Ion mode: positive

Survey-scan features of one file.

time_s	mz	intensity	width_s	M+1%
961	493.417	1.3e1	3	-
961	534.473	4.6e1	4	-
961	581.538	4.3e1	11	-
961	510.470	3.9e1	5	-
961	250.173	2.8e1	3	-
961	222.143	2.4e1	4	-
961	338.336	2.3e1	5	-
961	740.645	1.3e1	4	-
961	490.414	1.1e1	8	-
962	596.566	5.5e1	12	-
962	624.600	5.4e1	24	-
962	368.278	4.8e1	3	-
962	553.514	4.1e1	3	-
962	651.607	3.3e1	8	-
962	524.487	5.7e1	11	-
962	485.314	4.3e1	2	-
962	688.632	3.3e1	6	-
962	223.985	3.1e1	3	-
962	542.515	2.8e1	7	-
962	533.472	2.6e1	3	-
962	113.017	2.6e1	6	-
962	677.626	2.5e1	5	-
962	573.457	2.5e1	4	-
962	718.669	2.0e1	3	-
962	457.278	1.2e1	8	-
963	140.997	3.8e1	9	-
963	617.542	3.5e1	4	-
963	496.452	3.3e1	10	-
963	549.482	3.2e1	5	-
963	506.444	2.6e1	5	-
963	561.480	2.4e1	4	-
963	610.583	5.8e1	8	-
963	635.597	3.8e1	6	-
963	577.516	3.3e1	4	-
963	549.491	3.0e1	4	-
963	284.282	2.3e1	2	-
963	547.462	2.2e1	12	-
963	629.533	2.0e1	7	-
963	937.520	1.6e1	3	-
964	664.635	4.2e1	7	-
964	680.648	3.6e1	6	-
964	586.494	2.9e1	3	-
964	589.502	2.2e1	3	-
964	102.136	1.6e1	7	-
964	284.912	1.4e1	4	-
964	217.102	1.2e1	6	-
965	674.610	4.9e1	27	-
965	686.617	3.9e1	3	-
965	413.247	3.3e1	15	-
965	273.163	3.0e1	7	-
965	700.616	2.4e1	6	-
965	646.577	5.4e1	5	-
965	111.526	4.2e1	9	-
965	539.510	3.1e1	5	-
965	703.650	1.7e1	4	-
966	678.641	4.2e1	7	-
966	537.487	3.9e1	10	-
966	498.475	2.9e1	3	-
966	129.991	2.0e1	13	-
966	638.618	4.5e1	4	-
966	601.506	2.4e1	5	-
966	457.290	1.5e1	4	-
967	441.294	4.4e1	3	-
967	510.478	3.4e1	5	-
967	670.587	2.6e1	9	-
967	640.553	2.5e1	7	-
967	573.486	1.7e1	4	-
967	406.319	1.7e1	6	-
967	520.456	3.6e1	10	-
967	223.982	2.2e1	4	-
967	804.482	1.8e1	4	-
967	182.191	1.6e1	4	-
968	555.537	2.9e1	3	-
968	226.952	2.4e1	6	-
968	715.150	1.8e1	4	-
968	712.635	1.4e1	3	-
968	468.426	1.1e1	4	-
968	658.586	4.8e1	14	-
968	630.555	4.6e1	12	-
968	560.481	4.2e1	13	-
968	577.519	3.0e1	4	-
968	656.559	2.6e1	4	-
969	602.525	4.8e1	9	-
969	704.640	3.0e1	6	-
969	618.565	6.2e1	4	-
969	441.285	5.5e1	10	-
969	652.624	4.4e1	4	-
969	642.545	4.2e1	4	-
969	623.581	3.6e1	7	-
969	158.966	2.4e1	17	-
969	742.648	2.3e1	4	-
969	527.510	1.9e1	5	-
970	597.574	2.9e1	6	-
970	582.558	6.2e1	10	-
970	662.614	5.2e1	15	-
970	619.554	3.8e1	4	-
970	143.963	3.6e1	10	-
970	549.487	3.2e1	9	-
970	572.486	2.9e1	6	-
970	628.544	2.6e1	5	-
970	532.444	2.6e1	4	-
970	691.656	2.0e1	3	-
970	543.523	1.3e1	4	-
970	470.453	1.2e1	6	-
971	648.597	6.5e1	19	-
971	638.601	4.8e1	7	-
971	588.509	4.6e1	11	-
971	141.963	4.0e1	8	-
971	498.478	3.1e1	5	-
971	541.519	2.1e1	4	-
971	554.532	6.6e1	11	-
971	672.601	3.2e1	12	-
971	215.123	2.4e1	13	-
971	547.478	2.0e1	11	-
971	600.358	1.7e1	4	-
971	722.707	1.3e1	4	-
971	937.513	1.1e1	4	-
972	536.481	5.3e1	5	-
972	579.540	4.4e1	6	-
972	614.537	3.0e1	4	-
972	508.449	2.9e1	6	-
972	689.646	1.9e1	6	-
972	507.441	1.5e1	7	-
972	105.962	1.3e1	5	-
972	650.610	5.5e1	6	-
972	548.495	4.4e1	4	-
972	702.643	2.5e1	4	-
972	653.625	2.3e1	5	-
972	419.292	1.4e1	4	-
972	136.024	1.3e1	4	-
973	546.468	3.6e1	10	-
973	338.330	3.5e1	4	-
973	621.578	2.9e1	6	-
973	639.624	2.5e1	11	-
973	575.495	2.3e1	3	-
973	679.648	1.9e1	10	-
973	682.577	1.8e1	8	-
973	615.514	1.7e1	4	-
973	113.017	1.6e1	7	-
973	609.570	4.2e1	4	-
973	688.621	3.7e1	16	-
973	273.160	3.2e1	5	-
973	621.588	3.2e1	5	-
973	694.663	2.1e1	6	-
974	610.587	5.0e1	4	-
974	607.550	4.2e1	4	-
974	670.573	2.9e1	5	-
974	563.497	2.8e1	9	-
974	124.091	1.4e1	6	-
974	185.113	1.1e1	6	-
974	604.537	6.4e1	10	-
974	690.638	3.6e1	8	-
974	595.555	3.2e1	4	-
974	678.654	3.1e1	7	-
974	535.461	2.8e1	3	-
974	229.138	2.4e1	8	-
974	716.663	2.1e1	4	-
974	528.520	2.1e1	8	-
974	484.451	1.9e1	6	-
975	632.564	6.2e1	11	-
975	550.498	5.8e1	12	-
975	623.601	3.6e1	4	-
975	512.489	3.5e1	4	-
975	265.957	2.7e1	5	-
975	542.520	2.6e1	4	-
975	589.522	2.3e1	5	-
975	511.472	2.2e1	6	-
975	145.956	1.8e1	5	-
975	365.087	1.3e1	6	-
975	622.584	6.5e1	3	-
975	677.624	2.1e1	9	-
975	103.961	2.1e1	4	-
975	485.319	1.6e1	5	-
975	102.092	1.6e1	7	-
976	524.488	4.5e1	5	-
976	664.623	4.4e1	17	-
976	519.432	1.9e1	4	-
976	621.426	1.8e1	4	-
976	734.669	1.1e1	3	-
976	590.523	6.3e1	5	-
976	604.546	5.7e1	5	-
976	674.616	4.3e1	4	-
976	593.532	3.7e1	4	-
976	520.457	3.5e1	8	-
976	508.459	2.5e1	4	-
976	705.654	1.5e1	6	-
976	223.982	1.4e1	7	-
977	646.580	5.4e1	32	-
977	612.485	2.2e1	5	-
977	541.521	2.1e1	5	-
977	484.460	1.8e1	5	-
977	112.523	1.8e1	10	-
977	419.287	1.7e1	4	-
977	927.173	1.6e1	5	-
977	500.483	1.5e1	4	-
977	149.022	1.1e1	5	-
977	579.531	4.6e1	5	-
977	630.558	4.4e1	9	-
977	569.564	2.3e1	4	-
977	523.475	2.2e1	5	-
